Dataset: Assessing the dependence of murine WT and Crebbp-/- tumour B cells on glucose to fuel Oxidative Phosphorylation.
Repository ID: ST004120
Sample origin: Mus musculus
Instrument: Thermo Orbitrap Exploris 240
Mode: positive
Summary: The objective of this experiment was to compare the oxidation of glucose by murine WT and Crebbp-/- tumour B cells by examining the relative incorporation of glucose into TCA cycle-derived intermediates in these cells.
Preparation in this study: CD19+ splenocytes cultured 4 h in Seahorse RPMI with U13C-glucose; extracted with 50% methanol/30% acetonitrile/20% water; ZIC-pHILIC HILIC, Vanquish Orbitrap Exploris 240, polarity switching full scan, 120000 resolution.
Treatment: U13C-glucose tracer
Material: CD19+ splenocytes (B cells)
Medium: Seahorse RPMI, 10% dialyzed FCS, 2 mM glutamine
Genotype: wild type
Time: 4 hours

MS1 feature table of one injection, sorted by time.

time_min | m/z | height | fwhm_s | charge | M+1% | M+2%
19.27 | 256.264 | 8.4e4 | 14 | - | - | -
19.27 | 230.118 | 8.4e4 | 19 | - | - | -
19.27 | 283.170 | 7.6e4 | 17 | - | - | -
19.27 | 251.201 | 7.5e4 | 15 | - | - | -
19.27 | 317.186 | 5.9e4 | 21 | - | - | -
19.27 | 279.232 | 5.8e4 | 21 | - | - | -
19.27 | 301.216 | 5.1e4 | 14 | - | - | -
19.27 | 244.227 | 4.4e4 | 8 | - | - | -
19.29 | 98.071 | 3.6e5 | 4 | - | - | -
19.29 | 85.076 | 1.8e5 | 4 | - | - | -
19.29 | 222.185 | 1.1e5 | 17 | - | - | -
19.29 | 351.207 | 6.5e4 | 12 | - | - | -
19.29 | 600.469 | 6.2e4 | 17 | - | - | -
19.29 | 541.044 | 4.4e4 | 13 | - | - | -
19.30 | 467.147 | 8.8e4 | 26 | - | - | -
19.30 | 299.258 | 6.9e4 | 18 | - | - | -
19.30 | 761.220 | 6.0e4 | 16 | 1 | 63 | -
19.30 | 490.426 | 6.0e4 | 17 | - | - | -
19.32 | 180.102 | 8.7e4 | 25 | - | - | -
19.34 | 193.095 | 1.7e5 | 43 | - | - | -
19.34 | 212.143 | 1.7e5 | 14 | - | - | -
19.34 | 198.128 | 1.2e5 | 13 | - | - | -
19.34 | 647.459 | 5.6e4 | 16 | 1 | 53 | -
19.35 | 212.033 | 1.6e5 | 26 | - | - | -
19.37 | 760.220 | 1.2e5 | 16 | - | - | -
19.37 | 181.170 | 5.2e4 | 8 | - | - | -
19.38 | 100.074 | 4.6e4 | 12 | - | - | -
19.40 | 758.222 | 2.5e5 | 18 | - | - | -
19.40 | 832.241 | 1.4e5 | 19 | 1 | 77 | 56
19.40 | 311.056 | 6.7e4 | 12 | - | - | -
19.44 | 194.085 | 5.3e5 | 8 | - | - | -
19.44 | 232.112 | 4.5e5 | 10 | 1 | 19 | -
19.44 | 85.076 | 2.7e5 | 4 | - | - | -
19.44 | 98.071 | 2.1e5 | 4 | - | - | -
19.44 | 103.087 | 1.6e5 | 4 | - | - | -
19.48 | 274.274 | 1.9e5 | 12 | 1 | 18 | -
19.48 | 515.987 | 5.0e4 | 25 | - | - | -
19.49 | 246.243 | 5.4e4 | 11 | - | - | -
19.51 | 322.910 | 4.4e4 | 35 | - | - | -
19.53 | 400.888 | 5.8e4 | 34 | - | - | -
19.54 | 175.123 | 9.1e5 | 5 | - | - | -
19.57 | 329.280 | 1.0e5 | 43 | - | - | -
19.61 | 291.127 | 5.9e4 | 70 | - | - | -
19.64 | 85.076 | 5.0e5 | 3 | - | - | -
19.64 | 103.087 | 3.1e5 | 7 | - | - | -
19.64 | 369.348 | 1.1e5 | 16 | - | - | -
19.66 | 100.077 | 1.6e5 | 4 | - | - | -
19.66 | 276.108 | 6.1e4 | 55 | - | - | -
19.70 | 147.092 | 8.3e5 | 34 | - | - | -
19.72 | 85.076 | 4.1e5 | 3 | - | - | -
19.74 | 103.087 | 5.2e5 | 5 | - | - | -
19.74 | 98.071 | 4.1e5 | 4 | - | - | -
19.74 | 124.087 | 1.6e5 | 4 | - | - | -
19.74 | 101.071 | 1.4e5 | 4 | - | - | -
19.74 | 110.071 | 8.4e4 | 8 | - | - | -
19.74 | 122.071 | 8.0e4 | 6 | - | - | -
19.74 | 87.055 | 6.1e4 | 7 | - | - | -
19.74 | 125.082 | 5.9e4 | 6 | - | - | -
19.74 | 97.076 | 4.6e4 | 7 | - | - | -
19.78 | 194.085 | 5.5e5 | 15 | - | - | -
19.83 | 214.253 | 7.5e4 | 76 | - | - | -
19.86 | 95.061 | 8.9e5 | 5 | - | - | -
19.88 | 195.123 | 6.5e4 | 20 | - | - | -
19.89 | 103.087 | 5.7e5 | 4 | - | - | -
19.89 | 194.085 | 5.2e5 | 7 | - | - | -
19.89 | 98.071 | 4.8e5 | 4 | - | - | -
19.89 | 124.087 | 1.7e5 | 4 | - | - | -
19.89 | 101.071 | 1.6e5 | 4 | - | - | -
19.89 | 110.071 | 1.2e5 | 4 | - | - | -
19.89 | 122.071 | 1.1e5 | 10 | - | - | -
19.89 | 126.103 | 6.8e4 | 5 | - | - | -
19.89 | 87.055 | 6.6e4 | 4 | - | - | -
19.89 | 115.087 | 4.4e4 | 7 | - | - | -
19.94 | 194.085 | 5.6e5 | 7 | - | - | -
19.96 | 95.061 | 8.9e5 | 10 | - | - | -
19.96 | 258.097 | 7.7e4 | 129 | - | - | -
19.99 | 98.071 | 8.1e5 | 4 | - | - | -
19.99 | 103.087 | 5.6e5 | 4 | - | - | -
19.99 | 124.087 | 3.1e5 | 4 | - | - | -
19.99 | 101.071 | 2.0e5 | 4 | - | - | -
19.99 | 115.087 | 4.8e4 | 6 | - | - | -
20.01 | 242.284 | 6.7e4 | 54 | - | - | -
20.07 | 85.076 | 9.8e5 | 3 | - | - | -
20.07 | 103.087 | 4.2e5 | 3 | - | - | -
20.10 | 95.061 | 7.9e5 | 39 | - | - | -
20.13 | 85.076 | 8.8e5 | 4 | - | - | -
20.16 | 167.093 | 4.3e4 | 9 | - | - | -
20.18 | 103.087 | 1.1e6 | 4 | - | - | -
20.18 | 119.082 | 7.6e5 | 5 | - | - | -
20.18 | 98.071 | 7.2e5 | 4 | 1 | 4 | -
20.18 | 101.071 | 3.5e5 | 5 | - | - | -
20.18 | 124.087 | 2.7e5 | 4 | - | - | -
20.18 | 110.071 | 2.3e5 | 8 | - | - | -
20.18 | 122.071 | 2.3e5 | 4 | - | - | -
20.18 | 125.082 | 2.0e5 | 8 | - | - | -
20.18 | 128.082 | 1.5e5 | 6 | - | - | -
20.18 | 126.103 | 1.5e5 | 5 | - | - | -
20.18 | 172.072 | 1.4e5 | 8 | - | - | -
20.18 | 115.087 | 1.1e5 | 5 | - | - | -
20.18 | 86.084 | 1.1e5 | 5 | - | - | -
20.18 | 87.055 | 1.1e5 | 6 | - | - | -
20.18 | 97.076 | 1.0e5 | 4 | - | - | -
20.18 | 140.082 | 9.7e4 | 5 | - | - | -
20.18 | 86.079 | 9.1e4 | 5 | - | - | -
20.18 | 76.039 | 8.6e4 | 6 | - | - | -
20.18 | 84.056 | 8.1e4 | 6 | - | - | -
20.18 | 144.077 | 7.5e4 | 9 | - | - | -
20.18 | 137.082 | 7.2e4 | 5 | - | - | -
20.18 | 139.098 | 4.5e4 | 5 | - | - | -
20.21 | 212.089 | 8.3e4 | 29 | - | - | -
20.29 | 98.071 | 5.6e5 | 4 | - | - | -
20.29 | 124.087 | 2.2e5 | 4 | - | - | -
20.31 | 212.089 | 9.9e4 | 24 | - | - | -
20.42 | 194.085 | 5.9e5 | 29 | - | - | -
20.45 | 100.077 | 1.4e5 | 4 | - | - | -
20.48 | 101.071 | 2.3e5 | 5 | - | - | -
20.50 | 103.087 | 5.8e5 | 4 | - | - | -
20.50 | 122.071 | 1.6e5 | 5 | - | - | -
20.50 | 110.071 | 1.5e5 | 14 | - | - | -
20.50 | 195.123 | 8.5e4 | 62 | - | - | -
20.56 | 194.085 | 6.5e5 | 10 | - | - | -
20.56 | 146.084 | 4.8e4 | 45 | - | - | -
20.65 | 124.087 | 6.1e5 | 4 | - | - | -
20.65 | 101.071 | 4.9e5 | 4 | - | - | -
20.65 | 110.071 | 3.0e5 | 4 | - | - | -
20.65 | 122.071 | 2.7e5 | 4 | - | - | -
20.65 | 125.082 | 1.8e5 | 5 | - | - | -
20.65 | 86.084 | 1.7e5 | 5 | - | - | -
20.65 | 97.076 | 1.6e5 | 5 | - | - | -
20.65 | 128.082 | 1.4e5 | 6 | - | - | -
20.65 | 76.039 | 1.4e5 | 5 | - | - | -
20.65 | 126.103 | 1.4e5 | 5 | - | - | -
20.65 | 144.077 | 1.3e5 | 5 | - | - | -
20.65 | 115.087 | 1.3e5 | 5 | - | - | -
20.65 | 87.055 | 1.3e5 | 4 | - | - | -
20.65 | 140.082 | 1.2e5 | 5 | - | - | -
20.65 | 137.082 | 1.0e5 | 5 | - | - | -
20.65 | 84.056 | 8.7e4 | 6 | - | - | -
20.65 | 142.098 | 5.1e4 | 8 | - | - | -
20.65 | 111.092 | 4.8e4 | 23 | - | - | -
20.65 | 99.092 | 4.6e4 | 4 | - | - | -
20.65 | 100.051 | 4.5e4 | 8 | - | - | -
20.67 | 172.072 | 1.4e5 | 11 | - | - | -
20.68 | 212.089 | 8.5e4 | 20 | - | - | -
20.72 | 194.085 | 6.0e5 | 6 | - | - | -
20.75 | 151.123 | 2.1e5 | 102 | - | - | -
20.80 | 137.107 | 5.0e5 | 114 | 1 | 11 | -
20.84 | 124.087 | 3.5e5 | 5 | - | - | -
20.91 | 172.072 | 1.5e5 | 8 | - | - | -
20.91 | 383.160 | 5.3e4 | 7 | - | - | -
20.91 | 339.170 | 4.5e4 | 10 | - | - | -
20.97 | 194.085 | 6.3e5 | 12 | - | - | -
20.97 | 124.087 | 3.2e5 | 4 | - | - | -
20.97 | 219.174 | 2.1e5 | 31 | 1 | 17 | -
21.03 | 195.123 | 6.3e4 | 6 | - | - | -
21.05 | 215.094 | 5.2e4 | 49 | - | - | -
21.06 | 85.076 | 1.0e6 | 3 | - | - | -
21.06 | 103.087 | 4.2e5 | 3 | - | - | -
21.06 | 101.071 | 1.8e5 | 5 | - | - | -
21.06 | 124.087 | 1.4e5 | 4 | - | - | -
21.06 | 122.071 | 9.0e4 | 6 | - | - | -
21.08 | 194.085 | 6.1e5 | 7 | - | - | -
21.08 | 98.071 | 4.0e5 | 5 | - | - | -
21.08 | 110.071 | 1.0e5 | 4 | - | - | -
21.13 | 215.094 | 5.6e4 | 8 | - | - | -
21.18 | 213.101 | 4.5e4 | 7 | - | - | -
21.19 | 103.087 | 1.0e6 | 4 | - | - | -
21.19 | 98.071 | 9.1e5 | 6 | - | - | -
21.19 | 124.087 | 4.9e5 | 7 | - | - | -
21.19 | 101.071 | 3.7e5 | 4 | - | - | -
21.19 | 110.071 | 2.3e5 | 5 | - | - | -
21.19 | 122.071 | 1.8e5 | 4 | - | - | -
21.19 | 87.055 | 9.8e4 | 5 | - | - | -
21.19 | 115.087 | 8.8e4 | 4 | - | - | -
21.19 | 195.123 | 7.0e4 | 10 | - | - | -
21.25 | 298.347 | 9.4e4 | 29 | - | - | -
21.30 | 194.085 | 6.6e5 | 19 | - | - | -
21.32 | 85.076 | 6.6e5 | 5 | - | - | -
21.33 | 124.087 | 5.4e5 | 4 | - | - | -
21.33 | 101.071 | 4.7e5 | 4 | - | - | -
21.33 | 110.071 | 2.6e5 | 4 | - | - | -
21.33 | 122.071 | 2.4e5 | 4 | - | - | -
21.33 | 128.082 | 1.8e5 | 4 | - | - | -
21.33 | 126.103 | 1.7e5 | 5 | - | - | -
21.33 | 97.076 | 1.3e5 | 6 | - | - | -
21.33 | 87.055 | 1.2e5 | 5 | - | - | -
21.33 | 140.082 | 1.2e5 | 4 | - | - | -
21.33 | 195.123 | 8.1e4 | 7 | - | - | -
21.33 | 111.092 | 7.0e4 | 14 | - | - | -
21.33 | 142.098 | 5.6e4 | 10 | - | - | -
21.38 | 195.123 | 7.0e4 | 9 | - | - | -
21.41 | 95.061 | 7.3e5 | 43 | - | - | -
21.44 | 124.087 | 4.0e5 | 4 | - | - | -
21.44 | 101.071 | 2.3e5 | 4 | - | - | -
21.44 | 110.071 | 1.7e5 | 16 | - | - | -
21.51 | 95.061 | 7.5e5 | 8 | - | - | -
21.51 | 103.087 | 6.5e5 | 3 | - | - | -
21.51 | 101.071 | 2.0e5 | 11 | - | - | -
21.51 | 172.072 | 9.8e4 | 6 | - | - | -
21.52 | 100.077 | 1.5e5 | 7 | - | - | -
